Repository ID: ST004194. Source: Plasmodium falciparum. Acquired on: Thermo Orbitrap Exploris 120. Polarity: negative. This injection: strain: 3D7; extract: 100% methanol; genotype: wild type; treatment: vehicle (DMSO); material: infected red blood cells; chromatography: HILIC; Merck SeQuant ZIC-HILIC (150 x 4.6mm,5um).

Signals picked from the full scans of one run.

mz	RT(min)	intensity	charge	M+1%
906.687	12.53	2.2e5	-	-
1012.650	12.53	1.0e5	-	-
934.006	12.53	8.6e4	-	-
773.402	12.55	2.5e5	-	-
820.717	12.55	2.5e5	-	-
822.054	12.55	2.1e5	-	-
808.723	12.55	1.9e5	-	-
738.080	12.55	1.8e5	-	-
926.682	12.55	1.6e5	-	-
863.365	12.55	1.5e5	-	-
985.331	12.55	1.5e5	-	-
873.702	12.55	1.4e5	-	-
725.759	12.55	9.4e4	-	-
575.804	12.55	8.8e4	-	-
773.736	12.55	8.2e4	-	-
362.051	12.56	3.6e5	-	-
716.089	12.56	1.6e5	-	-
998.662	12.56	1.1e5	-	-
125.899	12.56	1.0e5	-	-
723.426	12.56	7.6e4	-	-
672.776	12.56	7.3e4	-	-
950.009	12.58	1.4e5	-	-
963.341	12.58	1.0e5	-	-
700.088	12.58	8.0e4	-	-
680.768	12.60	1.8e5	-	-
959.669	12.60	1.7e5	-	-
71.014	12.60	1.6e5	-	-
275.088	12.60	9.1e4	-	-
115.004	12.61	4.9e5	-	-
751.411	12.61	1.9e5	-	-
91.030	12.61	8.2e4	-	-
844.045	12.63	1.9e5	-	-
892.697	12.63	1.8e5	-	-
928.019	12.63	1.3e5	-	-
384.032	12.63	1.0e5	-	-
345.214	12.63	9.3e4	-	-
71.014	12.64	1.8e5	-	-
1020.654	12.64	8.7e4	-	-
724.774	12.64	8.5e4	-	-
1033.984	12.64	7.3e4	-	-
830.738	12.64	6.7e4	-	-
372.141	12.66	3.6e5	1	24
425.081	12.66	1.9e5	-	-
228.924	12.66	1.1e5	-	-
879.700	12.66	7.1e4	-	-
259.022	12.67	4.5e5	-	-
879.366	12.67	1.4e5	-	-
219.563	12.67	8.1e4	-	-
928.354	12.67	7.7e4	-	-
440.133	12.69	7.3e4	-	-
692.782	12.69	6.6e4	-	-
914.688	12.70	1.6e5	-	-
874.047	12.70	1.3e5	-	-
100.988	12.70	7.4e4	-	-
163.963	12.70	7.2e4	-	-
857.376	12.72	2.0e5	-	-
851.404	12.72	9.2e4	-	-
844.075	12.72	8.8e4	-	-
129.092	12.72	7.0e4	-	-
787.068	12.72	6.7e4	-	-
780.762	12.73	1.2e5	-	-
944.688	12.73	1.1e5	-	-
916.034	12.73	8.1e4	-	-
122.970	12.73	7.2e4	-	-
116.929	12.75	5.0e5	-	-
401.369	12.75	3.9e5	-	-
704.106	12.75	1.2e5	-	-
102.990	12.75	7.7e4	-	-
633.127	12.76	2.6e5	1	20
316.060	12.76	2.0e5	-	-
655.109	12.76	1.7e5	-	-
327.051	12.76	1.5e5	-	-
269.928	12.76	1.5e5	-	-
548.829	12.76	8.4e4	-	-
142.982	12.76	8.3e4	-	-
326.043	12.76	7.5e4	-	-
246.898	12.76	7.3e4	-	-
611.145	12.78	6.4e5	1	22
754.417	12.78	2.1e5	-	-
732.760	12.78	1.4e5	-	-
350.040	12.78	9.2e4	-	-
928.687	12.78	8.3e4	-	-
168.973	12.78	8.1e4	-	-
727.779	12.78	6.8e4	-	-
825.728	12.79	3.7e5	-	-
825.227	12.79	2.1e5	-	-
677.091	12.79	1.2e5	-	-
654.788	12.81	4.6e5	-	-
666.781	12.81	1.8e5	-	-
878.209	12.81	1.7e5	-	-
724.774	12.81	1.5e5	-	-
442.865	12.81	1.5e5	-	-
957.181	12.81	1.2e5	-	-
970.710	12.81	9.8e4	-	-
699.073	12.81	8.6e4	-	-
904.199	12.81	8.4e4	-	-
1036.989	12.81	8.1e4	-	-
858.732	12.81	8.0e4	-	-
208.954	12.81	7.3e4	-	-
887.708	12.81	6.6e4	-	-
314.900	12.82	4.5e5	-	-
1003.667	12.82	3.5e5	-	-
944.355	12.82	1.7e5	-	-
228.924	12.82	1.6e5	-	-
1001.666	12.82	1.5e5	-	-
860.716	12.82	1.4e5	-	-
296.908	12.82	1.2e5	-	-
719.429	12.82	1.2e5	-	-
590.815	12.82	1.2e5	-	-
816.084	12.82	9.1e4	-	-
164.978	12.82	7.2e4	-	-
955.180	12.82	6.7e4	-	-
908.705	12.84	6.1e5	-	-
116.928	12.84	3.2e5	-	-
754.751	12.84	1.5e5	-	-
190.944	12.84	9.2e4	-	-
362.891	12.84	8.2e4	-	-
328.059	12.84	7.1e4	-	-
202.953	12.85	5.5e5	-	-
873.378	12.85	4.3e5	-	-
719.764	12.85	3.3e5	-	-
480.853	12.85	2.5e5	-	-
895.701	12.85	2.4e5	-	-
931.693	12.85	2.3e5	1	36
790.072	12.85	2.2e5	-	-
732.426	12.85	2.0e5	-	-
898.205	12.85	2.0e5	-	-
852.719	12.85	1.7e5	-	-
866.059	12.85	8.3e4	-	-
73.976	12.85	7.2e4	-	-
413.006	12.85	7.2e4	-	-
897.703	12.87	6.8e5	-	-
844.720	12.87	6.5e5	-	-
96.988	12.87	4.5e5	-	-
453.850	12.87	4.0e5	-	-
526.828	12.87	3.8e5	-	-
348.387	12.87	3.8e5	2	50
613.298	12.87	3.8e5	-	-
230.936	12.87	3.2e5	-	-
246.942	12.87	2.2e5	-	-
803.404	12.87	1.3e5	-	-
508.837	12.87	1.2e5	-	-
614.801	12.87	1.2e5	-	-
826.730	12.87	1.2e5	-	-
296.919	12.87	1.1e5	-	-
99.006	12.87	1.0e5	-	-
1020.413	12.87	9.6e4	-	-
914.198	12.87	9.2e4	-	-
164.964	12.87	8.3e4	-	-
242.948	12.87	7.4e4	-	-
877.707	12.88	7.4e5	1	16
368.384	12.88	4.2e5	-	-
758.754	12.88	3.6e5	1	22
739.259	12.88	2.7e5	-	-
864.718	12.88	1.9e5	-	-
972.681	12.88	1.7e5	-	-
760.095	12.88	1.6e5	-	-
830.738	12.88	1.2e5	-	-
888.041	12.88	1.2e5	-	-
917.700	12.88	1.0e5	-	-
270.929	12.88	9.2e4	-	-
314.919	12.88	7.9e4	-	-
186.972	12.88	7.5e4	-	-
187.955	12.90	6.5e5	-	-
293.920	12.90	6.4e5	-	-
277.925	12.90	5.4e5	-	-
253.927	12.90	4.7e5	-	-
838.056	12.90	4.7e5	-	-
399.884	12.90	4.3e5	-	-
376.907	12.90	3.3e5	-	-
310.935	12.90	3.3e5	-	-
182.989	12.90	3.1e5	-	-
416.899	12.90	2.7e5	-	-
343.896	12.90	2.4e5	-	-
795.415	12.90	2.3e5	-	-
860.381	12.90	2.3e5	-	-
465.856	12.90	2.2e5	-	-
237.932	12.90	2.1e5	-	-
147.963	12.90	2.0e5	-	-
719.095	12.90	2.0e5	-	-
482.871	12.90	1.8e5	-	-
683.774	12.90	1.7e5	-	-
190.955	12.90	1.5e5	-	-
165.973	12.90	1.4e5	-	-
967.180	12.90	1.4e5	-	-
983.922	12.90	1.2e5	-	-
71.014	12.90	1.1e5	-	-
522.864	12.90	1.1e5	-	-
822.753	12.90	1.0e5	-	-
505.848	12.90	1.0e5	-	-
716.090	12.90	8.8e4	-	-
726.775	12.90	7.9e4	-	-
167.961	12.90	6.7e4	-	-
194.906	12.91	6.1e5	-	-
789.404	12.91	6.1e5	1	11
401.871	12.91	6.1e5	1	44
652.789	12.91	5.8e5	-	-
204.971	12.91	5.3e5	-	-
270.942	12.91	3.7e5	-	-
171.960	12.91	3.6e5	-	-
979.342	12.91	3.1e5	-	-
116.928	12.91	2.9e5	-	-
272.922	12.91	2.7e5	-	-
696.772	12.91	2.6e5	-	-
336.900	12.91	2.5e5	-	-
838.391	12.91	2.0e5	-	-
767.751	12.91	2.0e5	-	-
228.926	12.91	1.5e5	-	-
966.345	12.91	1.5e5	-	-
124.002	12.91	1.2e5	-	-
923.362	12.91	1.2e5	-	-
449.861	12.91	1.0e5	-	-
489.853	12.91	1.0e5	-	-
91.030	12.91	9.5e4	-	-
957.369	12.91	9.4e4	-	-
188.934	12.91	8.4e4	-	-
334.910	12.91	8.4e4	-	-
673.794	12.91	7.5e4	-	-
588.835	12.91	7.4e4	-	-
232.925	12.91	6.8e4	-	-
983.672	12.93	7.0e5	-	-
860.047	12.93	5.7e5	-	-
767.413	12.93	5.1e5	-	-
145.983	12.93	3.8e5	-	-
613.799	12.93	3.3e5	-	-
760.752	12.93	2.8e5	-	-
686.277	12.93	2.7e5	-	-
507.836	12.93	2.5e5	-	-
295.907	12.93	2.2e5	-	-
940.689	12.93	1.7e5	-	-
774.749	12.93	1.6e5	-	-
228.939	12.93	1.5e5	-	-
951.688	12.93	1.4e5	-	-
648.118	12.93	1.2e5	-	-
79.863	12.93	1.1e5	-	-
929.374	12.93	1.0e5	-	-
880.713	12.93	9.7e4	-	-
154.994	12.93	8.6e4	-	-
400.850	12.93	8.4e4	-	-
141.981	12.93	7.7e4	-	-
228.942	12.93	6.6e4	-	-
754.082	12.95	5.2e5	-	-
666.281	12.95	3.2e5	-	-
719.263	12.95	3.0e5	-	-
368.884	12.95	2.5e5	-	-
633.294	12.95	2.5e5	-	-
749.761	12.95	2.2e5	-	-
313.918	12.95	1.7e5	-	-
189.943	12.95	1.6e5	-	-
295.405	12.95	1.4e5	-	-
823.410	12.95	1.3e5	-	-
739.428	12.95	1.3e5	3	139
909.709	12.95	9.4e4	-	-
181.009	12.95	8.6e4	-	-
103.411	12.95	7.3e4	-	-
402.883	12.95	7.2e4	-	-
484.850	12.96	3.0e5	-	-
873.713	12.96	2.2e5	-	-
813.734	12.96	2.1e5	1	29
256.927	12.96	1.4e5	-	-
547.828	12.96	1.4e5	-	-
844.077	12.96	1.3e5	-	-
788.089	12.96	1.1e5	-	-
580.813	12.96	9.9e4	-	-
1012.652	12.96	8.5e4	-	-
1014.669	12.98	5.1e5	1	18
732.091	12.98	4.7e5	-	-
855.725	12.98	1.7e5	-	-
228.925	12.98	1.6e5	-	-
772.745	12.98	1.4e5	-	-
961.689	12.98	1.3e5	-	-
91.637	12.98	1.2e5	-	-
1004.170	12.98	1.1e5	-	-
661.449	12.98	1.0e5	-	-
620.813	12.98	9.0e4	-	-
994.005	12.98	8.2e4	-	-
175.036	12.98	7.7e4	-	-
229.935	12.99	4.7e5	-	-
944.021	12.99	3.8e5	-	-
707.770	12.99	2.7e5	-	-
980.011	12.99	1.5e5	-	-
931.024	12.99	1.5e5	-	-
993.670	12.99	1.2e5	-	-
163.963	12.99	7.3e4	-	-
950.685	13.01	4.4e5	-	-
970.681	13.01	2.2e5	-	-
951.187	13.01	1.3e5	-	-
810.071	13.01	1.2e5	-	-
653.796	13.01	1.0e5	-	-
124.972	13.01	9.8e4	-	-
185.971	13.01	9.3e4	-	-
207.953	13.01	9.2e4	-	-
378.886	13.01	8.7e4	-	-
706.780	13.01	7.9e4	-	-
143.071	13.01	7.7e4	-	-
1015.332	13.01	7.0e4	3	130
940.941	13.01	6.7e4	-	-
984.173	13.02	1.9e5	2	71
979.678	13.02	1.9e5	-	-
696.779	13.02	1.3e5	-	-
967.180	13.02	1.2e5	2	66
1010.163	13.02	1.2e5	-	-
1037.657	13.02	1.2e5	-	-
269.958	13.02	1.1e5	-	-
981.669	13.02	6.7e4	-	-
359.891	13.04	5.4e5	-	-
227.948	13.04	2.9e5	-	-
746.755	13.04	1.8e5	-	-
886.727	13.04	1.5e5	-	-
211.953	13.04	9.7e4	-	-
473.311	13.04	8.5e4	-	-
752.767	13.04	7.3e4	-	-
946.189	13.04	6.9e4	-	-
116.929	13.05	2.6e5	-	-
803.069	13.05	1.9e5	-	-
684.108	13.05	1.2e5	-	-
782.076	13.05	1.2e5	-	-
107.934	13.05	9.8e4	-	-
916.035	13.05	9.6e4	-	-
922.047	13.05	8.6e4	-	-
895.368	13.07	4.6e5	-	-
931.191	13.07	1.9e5	-	-
817.398	13.07	1.7e5	-	-
909.034	13.07	1.4e5	-	-
898.705	13.07	1.2e5	-	-
833.744	13.07	1.1e5	-	-
909.368	13.07	1.0e5	-	-
1014.998	13.07	9.7e4	-	-
851.404	13.07	9.6e4	-	-
865.726	13.07	9.1e4	-	-
866.716	13.08	2.2e5	-	-
601.806	13.08	1.9e5	-	-
560.316	13.08	1.8e5	-	-
931.358	13.08	1.5e5	-	-
768.082	13.08	1.4e5	-	-
845.392	13.08	1.3e5	-	-
580.312	13.08	1.3e5	-	-
704.106	13.08	1.2e5	-	-
1004.670	13.08	8.7e4	-	-
864.744	13.08	7.9e4	-	-
879.398	13.08	7.5e4	-	-
178.051	13.08	6.9e4	-	-
93.020	13.08	6.7e4	-	-
228.941	13.08	6.6e4	-	-
802.737	13.10	6.1e5	-	-
1001.332	13.10	2.8e5	-	-
686.777	13.10	1.8e5	-	-
514.334	13.10	1.2e5	-	-
697.105	13.10	1.0e5	3	65
836.749	13.10	7.2e4	-	-
814.236	13.10	6.9e4	-	-
845.222	13.11	1.8e5	2	82
919.698	13.11	1.7e5	-	-
816.083	13.11	8.1e4	-	-
866.060	13.13	1.0e5	-	-
1036.989	13.13	8.4e4	-	-
935.386	13.13	7.8e4	-	-
914.719	13.13	7.6e4	-	-
914.688	13.16	1.3e5	-	-
1020.162	13.16	1.2e5	-	-
711.433	13.16	1.2e5	-	-
795.416	13.16	7.9e4	-	-
769.770	13.16	7.8e4	-	-
676.112	13.16	6.7e4	-	-
966.011	13.17	3.3e5	-	-
772.245	13.17	2.6e5	-	-
825.060	13.17	1.8e5	3	89
844.076	13.17	1.1e5	-	-
692.782	13.17	7.7e4	-	-
789.738	13.19	2.0e5	-	-
241.012	13.19	1.3e5	-	-
1037.155	13.19	1.2e5	-	-
261.073	13.19	9.6e4	-	-
973.182	13.19	6.6e4	-	-
105.936	13.20	2.1e5	-	-
792.240	13.20	2.0e5	2	69
643.797	13.20	1.3e5	-	-
247.057	13.22	1.2e5	-	-
1010.414	13.22	7.0e4	-	-
633.795	13.23	1.6e5	-	-
922.048	13.23	8.2e4	-	-
914.198	13.23	6.8e4	-	-
560.816	13.25	1.3e5	-	-
655.289	13.25	7.9e4	-	-
929.375	13.26	7.0e4	-	-
838.724	13.28	1.2e5	-	-
896.037	13.28	1.2e5	-	-
951.356	13.28	8.3e4	-	-
1002.001	13.31	7.9e4	-	-
640.379	13.33	6.7e4	-	-
860.716	13.34	8.0e4	-	-
298.247	13.34	6.9e4	-	-
277.217	13.34	6.7e4	-	-
963.341	13.36	1.1e5	-	-
759.760	13.36	7.2e4	-	-
645.291	13.36	6.6e4	-	-
667.438	13.37	1.0e5	-	-
1012.652	13.39	8.0e4	-	-
117.929	13.40	1.7e5	-	-
118.918	13.40	8.4e4	-	-
